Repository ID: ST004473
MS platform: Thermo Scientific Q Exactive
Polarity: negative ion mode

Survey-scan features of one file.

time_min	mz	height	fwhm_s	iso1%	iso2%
17.43	701.023	1.8e5	3	-	-
17.44	604.516	3.2e5	6	-	-
17.44	811.978	2.0e5	10	-	-
17.44	472.037	2.0e5	13	-	-
17.44	775.442	1.4e5	4	-	-
17.45	513.488	3.9e5	8	-	-
17.45	563.013	3.5e5	10	-	-
17.45	799.046	3.0e5	6	-	-
17.45	756.041	3.0e5	5	-	-
17.45	717.967	2.8e5	4	-	-
17.45	850.524	2.5e5	7	-	-
17.45	715.982	2.2e5	11	-	-
17.46	727.520	4.3e5	12	-	-
17.46	915.486	4.2e5	8	-	-
17.46	891.025	3.8e5	4	73	-
17.46	692.974	2.8e5	14	-	-
17.46	823.984	2.6e5	7	-	-
17.46	636.019	2.3e5	4	-	-
17.46	685.976	2.1e5	9	-	-
17.46	374.014	1.7e5	7	-	-
17.46	244.113	1.7e5	3	-	-
17.46	920.046	1.7e5	5	-	-
17.46	495.006	1.6e5	10	-	-
17.46	997.490	1.5e5	3	-	-
17.46	764.967	9.2e4	3	-	-
17.47	717.019	3.4e5	17	-	-
17.47	345.222	3.1e5	21	-	-
17.47	857.445	2.9e5	3	-	-
17.47	180.933	2.7e5	23	-	-
17.47	823.958	2.5e5	3	69	-
17.47	550.623	2.5e5	9	-	-
17.47	730.478	2.4e5	3	-	-
17.47	677.463	2.3e5	3	-	-
17.47	551.448	2.3e5	6	-	-
17.47	838.043	2.3e5	8	-	-
17.47	701.457	2.0e5	5	-	-
17.47	852.951	1.7e5	5	-	-
17.48	710.982	3.7e5	7	-	-
17.48	973.028	2.5e5	5	-	-
17.48	551.444	2.4e5	15	-	-
17.48	374.006	2.3e5	18	-	-
17.48	226.028	1.8e5	8	-	-
17.48	171.103	9.6e4	12	-	-
17.48	493.340	7.6e4	8	-	-
17.49	781.002	4.0e5	7	-	-
17.49	659.952	3.8e5	6	46	-
17.49	903.506	3.7e5	9	-	-
17.49	714.956	3.3e5	6	-	-
17.49	968.468	3.3e5	6	-	-
17.49	950.929	3.1e5	6	-	-
17.49	816.443	2.9e5	5	-	-
17.49	813.016	2.7e5	2	-	-
17.49	592.977	2.6e5	16	-	-
17.49	582.968	2.4e5	10	-	-
17.49	645.960	2.2e5	4	-	-
17.49	280.979	1.9e5	5	-	-
17.49	130.060	1.8e5	8	-	-
17.49	510.016	1.7e5	8	-	-
17.50	942.998	3.0e5	4	-	-
17.50	603.972	2.7e5	4	-	-
17.50	534.982	2.6e5	12	-	-
17.50	307.003	9.6e4	6	-	-
17.51	389.006	2.2e5	5	-	-
17.51	568.010	2.1e5	4	-	-
17.51	753.937	1.8e5	5	-	-
17.51	430.984	1.7e5	7	-	-
17.51	492.007	1.5e5	4	-	-
17.52	442.965	2.9e5	4	-	-
17.52	836.977	2.9e5	7	-	-
17.52	546.975	2.7e5	3	-	-
17.52	322.000	2.5e5	7	-	-
17.52	794.967	2.0e5	3	-	-
17.52	607.973	1.6e5	6	-	-
17.52	141.048	1.4e5	3	-	-
17.52	328.794	1.2e5	7	-	-
17.53	635.963	3.5e5	4	-	-
17.53	404.004	2.9e5	4	-	-
17.53	428.014	2.7e5	7	-	-
17.53	630.960	2.7e5	4	-	-
17.53	647.944	2.5e5	2	-	-
17.53	778.935	2.3e5	4	-	-
17.53	197.049	2.0e5	3	-	-
17.53	227.005	1.7e5	3	-	-
17.53	606.999	1.5e5	4	-	-
17.53	591.972	1.4e5	3	-	-
17.53	101.011	1.3e5	17	-	-
17.53	362.988	1.2e5	5	-	-
17.53	142.967	1.1e5	4	-	-
17.54	536.948	3.7e5	5	-	-
17.54	651.937	3.6e5	4	-	-
17.54	553.960	2.8e5	3	-	-
17.54	422.968	2.1e5	4	-	-
17.54	180.038	2.0e5	6	-	-
17.54	410.003	1.9e5	13	-	-
17.54	614.958	1.9e5	3	-	-
17.54	236.065	1.9e5	5	-	-
17.54	138.988	1.7e5	4	-	-
17.54	141.053	1.5e5	6	-	-
17.54	140.981	1.4e5	10	-	-
17.54	764.941	1.4e5	5	-	-
17.54	443.996	1.3e5	3	-	-
17.54	141.045	1.3e5	6	-	-
17.54	826.914	1.3e5	5	-	-
17.54	577.977	9.7e4	3	-	-
17.55	528.932	3.8e5	3	-	-
17.55	548.957	3.3e5	5	-	-
17.55	475.950	3.3e5	5	-	-
17.55	263.148	2.6e5	23	-	-
17.55	712.964	2.5e5	6	-	-
17.55	568.985	1.9e5	4	-	-
17.55	662.909	1.8e5	6	-	-
17.55	380.935	1.6e5	6	-	-
17.55	606.943	1.5e5	3	-	-
17.55	654.922	1.2e5	4	-	-
17.55	552.928	1.1e5	5	-	-
17.56	386.943	4.3e5	35	-	-
17.56	466.954	4.3e5	6	-	-
17.56	411.983	3.6e5	3	-	-
17.56	696.932	2.8e5	4	-	-
17.56	614.929	2.7e5	6	-	-
17.56	495.946	2.7e5	3	36	-
17.56	600.934	2.6e5	3	-	-
17.56	245.997	2.5e5	6	-	-
17.56	532.926	2.2e5	5	-	-
17.56	487.931	2.0e5	3	-	-
17.56	744.911	2.0e5	4	-	-
17.56	569.934	1.9e5	4	-	-
17.56	264.008	1.6e5	4	-	-
17.56	564.874	1.5e5	5	-	-
17.56	314.969	1.4e5	6	-	-
17.56	141.038	1.3e5	2	-	-
17.56	728.880	1.2e5	3	-	-
17.56	179.976	1.0e5	21	-	-
17.56	384.951	3.9e5	6	-	-
17.56	141.042	3.1e5	5	-	-
17.56	196.983	2.9e5	9	-	-
17.56	493.985	2.7e5	6	-	-
17.56	533.986	2.3e5	3	-	-
17.56	578.953	1.6e5	5	-	-
17.56	451.975	1.5e5	4	-	-
17.56	572.918	1.1e5	3	-	-
17.56	556.887	1.0e5	5	-	-
17.56	686.870	9.6e4	3	-	-
17.56	142.975	6.8e4	5	-	-
17.57	196.994	3.8e5	3	-	-
17.57	458.910	3.3e5	7	-	-
17.57	412.967	2.6e5	6	-	-
17.57	232.979	2.4e5	4	-	-
17.57	450.923	2.2e5	5	-	-
17.57	646.878	1.8e5	3	-	-
17.57	518.931	1.7e5	7	-	-
17.57	232.966	1.6e5	6	-	-
17.57	329.980	1.5e5	8	-	-
17.57	580.905	1.5e5	5	-	-
17.57	280.969	1.5e5	7	-	-
17.57	498.902	1.4e5	5	-	-
17.57	232.925	1.4e5	5	-	-
17.57	369.972	8.6e4	5	-	-
17.57	158.970	8.3e4	2	-	-
17.57	93.046	7.1e4	5	-	-
17.58	101.981	3.6e5	2	-	-
17.58	239.997	9.7e4	4	-	-
17.58	173.957	9.3e4	4	-	-
17.58	174.955	8.0e4	5	-	-
17.58	590.942	8.0e4	4	-	-
17.58	114.980	7.7e4	13	-	-
17.58	510.944	7.0e4	3	-	-
17.58	345.962	6.5e4	4	-	-
17.58	138.971	5.6e4	7	-	-
17.59	98.975	2.7e5	7	-	-
17.59	416.899	1.6e5	8	-	-
17.59	470.925	1.3e5	5	-	-
17.59	344.932	7.8e4	6	-	-
17.59	328.796	7.4e4	4	-	-
17.59	141.194	7.1e4	5	-	-
17.59	155.947	6.1e4	3	-	-
17.59	287.969	5.7e4	3	-	-
17.59	346.938	4.8e4	5	-	-
17.60	144.975	4.2e5	19	-	-
17.60	302.948	3.8e5	7	-	-
17.60	368.920	2.9e5	6	-	-
17.60	330.964	2.0e5	7	-	-
17.60	388.922	1.8e5	6	-	-
17.60	158.939	1.7e5	2	-	-
17.60	244.906	1.3e5	11	-	-
17.60	283.961	1.3e5	10	-	-
17.60	438.907	1.0e5	7	-	-
17.60	482.871	9.9e4	6	-	-
17.60	99.926	8.2e4	5	-	-
17.60	141.235	7.4e4	3	-	-
17.60	283.023	7.3e4	11	-	-
17.60	402.917	6.9e4	7	-	-
17.60	156.928	6.3e4	5	-	-
17.60	520.910	5.9e4	3	-	-
17.60	322.950	5.8e4	2	-	-
17.61	400.868	2.5e5	9	-	-
17.61	354.925	2.0e5	7	-	-
17.61	248.961	1.6e5	8	-	-
17.61	326.909	1.3e5	6	-	-
17.61	408.912	9.0e4	6	-	-
17.61	412.884	8.7e4	5	-	-
17.61	299.006	8.3e4	12	-	-
17.61	346.912	8.1e4	9	-	-
17.61	612.797	7.4e4	5	-	-
17.61	157.054	5.7e4	9	-	-
17.61	284.962	5.6e4	7	-	-
17.62	334.896	4.0e5	7	-	-
17.62	286.917	2.5e5	9	-	-
17.62	130.060	1.5e5	3	-	-
17.62	202.953	1.2e5	10	-	-
17.62	177.983	1.0e5	14	-	-
17.62	506.832	9.8e4	3	-	-
17.62	440.886	8.3e4	7	-	-
17.62	392.881	7.8e4	5	-	-
17.62	155.065	7.7e4	8	-	-
17.62	238.958	7.3e4	7	-	-
17.62	80.012	7.1e4	15	-	-
17.62	276.950	6.2e4	10	-	-
17.62	484.850	6.0e4	3	-	-
17.62	460.889	5.8e4	3	-	-
17.62	328.901	5.5e4	5	-	-
17.62	370.899	4.5e4	4	-	-
17.62	424.898	4.4e4	5	-	-
17.62	332.943	4.3e4	6	-	-
17.62	350.870	4.0e4	5	-	-
17.63	306.919	1.8e5	12	-	-
17.63	164.978	1.1e5	11	-	-
17.63	246.859	1.1e5	9	-	-
17.63	320.914	7.3e4	13	-	-
17.63	84.991	6.2e4	9	-	-
17.63	134.036	5.7e4	5	-	-
17.63	247.976	4.9e4	7	-	-
17.64	240.947	4.2e5	14	-	-
17.64	356.904	9.3e4	9	-	-
17.64	140.979	3.5e4	9	-	-
17.65	268.924	3.7e5	9	-	-
17.65	298.932	2.2e5	21	-	-
17.65	198.966	1.9e5	10	-	-
17.65	264.908	1.2e5	12	-	-
17.65	182.989	1.0e5	16	-	-
17.65	278.932	8.6e4	11	-	-
17.65	347.886	8.2e4	7	-	-
17.65	205.064	7.9e4	8	-	-
17.65	198.937	7.8e4	14	-	-
17.65	367.882	6.5e4	5	-	-
17.65	312.914	6.5e4	7	-	-
17.65	222.927	4.4e4	5	-	-
17.65	158.995	4.1e4	10	-	-
17.65	184.092	4.0e4	6	-	-
17.65	141.124	4.0e4	7	-	-
17.65	207.945	3.9e4	15	-	-
17.66	76.970	3.2e5	8	-	-
17.66	272.922	2.0e5	9	-	-
17.66	206.950	1.8e5	10	-	-
17.66	176.044	8.7e4	32	-	-
17.66	107.036	8.0e4	5	-	-
17.66	330.880	7.2e4	6	-	-
17.66	352.006	6.0e4	20	-	-
17.66	122.968	6.0e4	4	-	-
17.66	99.046	5.8e4	3	-	-
17.66	440.861	5.7e4	5	-	-
17.66	378.886	5.7e4	7	-	-
17.67	204.913	1.1e5	14	-	-
17.67	254.961	9.3e4	23	-	-
17.67	141.000	9.1e4	8	-	-
17.67	258.047	5.7e4	13	-	-
17.67	260.998	4.0e4	14	-	-
17.68	122.036	4.9e4	5	-	-
17.69	130.060	1.6e5	5	-	-
17.69	180.977	6.8e4	22	-	-
17.69	123.902	4.8e4	38	-	-
17.69	166.957	4.0e4	8	-	-
17.69	164.957	3.9e4	9	-	-
17.70	113.024	7.1e4	10	-	-
17.70	99.046	5.2e4	3	-	-
17.70	145.087	3.7e4	9	-	-
17.71	76.970	3.5e5	3	-	-
17.71	96.939	2.0e5	4	-	-
17.71	224.916	1.6e5	16	-	-
17.71	94.951	9.8e4	5	-	-
17.71	158.944	7.9e4	9	-	-
17.71	156.955	3.5e4	7	-	-
17.72	95.980	3.1e5	11	-	-
17.72	134.973	2.8e5	29	-	-
17.72	178.963	8.3e4	19	-	-
17.72	214.940	8.0e4	26	-	-
17.73	96.960	1.7e5	8	-	-
17.73	256.996	6.0e4	21	-	-
17.73	143.999	3.9e4	11	-	-
17.74	181.088	4.8e4	13	-	-
17.75	76.970	3.7e5	4	-	-
17.75	140.999	8.8e4	15	-	-
17.75	180.952	6.2e4	26	-	-
17.75	178.896	6.1e4	12	-	-
17.76	96.939	2.3e5	4	-	-
17.76	155.065	6.0e4	5	-	-
17.77	140.998	1.2e5	13	-	-
17.77	159.009	5.8e4	28	-	-
17.78	248.987	6.3e4	14	-	-
17.78	262.980	3.6e4	11	-	-
17.79	365.052	8.9e4	53	-	-
17.80	96.939	2.2e5	2	-	-
17.80	118.952	1.2e5	42	-	-
17.80	94.951	1.0e5	2	-	-
17.81	91.030	5.1e4	4	-	-
17.82	145.971	4.6e4	26	-	-
17.83	98.974	1.5e5	6	-	-
17.87	91.030	6.7e4	2	-	-
17.87	122.025	4.1e4	57	-	-
17.88	181.087	3.8e4	11	-	-
17.89	97.000	2.3e5	6	-	-
17.89	98.975	9.0e4	8	-	-
17.90	136.962	6.7e4	30	-	-
17.95	155.065	9.1e4	9	-	-
17.96	145.155	1.6e5	5	-	-
17.96	95.011	1.1e5	4	-	-
17.96	94.951	9.5e4	9	-	-
17.96	78.982	8.1e4	4	-	-
17.96	78.937	6.7e4	9	-	-
17.96	116.035	5.6e4	59	-	-
17.96	154.941	4.4e4	8	-	-
17.97	114.936	5.6e4	34	-	-
17.99	96.960	1.8e5	20	-	-
17.99	91.030	7.4e4	2	-	-
18.00	96.940	2.1e5	6	-	-
18.00	173.033	7.0e4	6	-	-
18.00	301.051	4.2e4	20	-	-
18.01	97.000	2.9e5	9	-	-
18.01	309.105	1.5e5	14	-	-
18.01	95.010	1.3e5	13	-	-
18.01	277.090	1.2e5	17	-	-
18.01	78.981	9.4e4	15	-	-
18.01	256.111	8.4e4	23	-	-
18.01	337.111	7.7e4	19	-	-
18.01	367.047	4.5e4	43	-	-
18.01	333.066	4.4e4	15	-	-
18.01	130.134	3.7e4	48	-	-
18.03	130.061	1.5e5	11	-	-
18.03	291.055	4.6e4	18	-	-
18.03	181.059	4.1e4	11	-	-
18.03	143.083	3.6e4	19	-	-
18.04	230.076	2.3e5	18	7	-
18.04	229.081	2.3e5	20	12	7
18.04	155.065	1.2e5	5	-	-
18.05	178.060	3.7e5	19	8	-
18.05	267.094	1.7e5	17	-	-
18.05	257.087	5.5e4	18	-	-
18.06	341.192	1.1e5	15	-	-
18.06	313.186	1.0e5	14	-	-
18.06	235.079	9.5e4	16	-	-
18.06	132.080	3.6e4	17	-	-
18.07	96.939	2.8e5	6	-	-
18.07	132.086	2.6e5	23	-	-
18.07	173.031	1.8e5	6	-	-
18.07	94.951	1.3e5	6	-	-
18.07	239.040	1.2e5	17	-	-
18.07	93.046	1.0e5	20	-	-
18.07	78.936	9.3e4	6	-	-
18.08	293.064	2.6e5	26	-	-
18.08	243.075	1.1e5	23	-	-
18.08	131.035	7.0e4	4	-	-
18.08	154.940	6.2e4	22	-	-
18.08	369.198	5.1e4	14	-	-
18.08	385.016	4.8e4	32	-	-
18.08	114.056	4.3e4	23	-	-
18.08	369.042	3.7e4	20	-	-
18.09	347.060	9.4e4	25	-	-
18.10	91.030	7.6e4	5	-	-
18.11	145.154	3.3e5	9	-	-
18.11	196.090	3.7e4	19	-	-
18.11	236.100	3.6e4	17	-	-
18.12	145.043	2.7e5	2	9	-
18.12	97.000	2.6e5	9	-	-
18.12	98.974	1.6e5	10	-	-
18.12	241.086	1.2e5	27	-	-
18.12	95.010	1.1e5	10	-	-
18.12	78.981	8.3e4	10	-	-
18.12	78.937	8.3e4	8	-	-
18.12	99.038	5.3e4	10	-	-
18.12	154.941	4.9e4	8	-	-
18.13	140.964	4.0e5	8	-	-
18.13	375.067	5.3e4	24	-	-
18.14	156.078	3.6e5	24	-	-
18.14	110.072	5.5e4	21	-	-
18.14	319.064	5.5e4	26	-	-
18.15	141.070	4.2e5	5	-	-
18.15	271.081	2.6e5	25	-	-
18.15	174.101	2.1e5	21	-	-
18.15	145.041	1.6e5	3	16	-
18.15	217.058	6.8e4	29	-	-
18.15	175.109	6.7e4	22	-	-
18.16	145.042	2.9e5	5	-	-
18.16	130.061	1.5e5	7	-	-
18.18	96.985	7.5e4	30	-	-
18.19	96.939	3.0e5	5	-	-
18.20	145.154	2.5e5	7	-	-
18.20	96.960	1.8e5	2	-	-
18.21	91.030	5.5e4	7	-	-
18.22	97.000	2.9e5	5	-	-
18.22	96.985	6.4e4	3	-	-
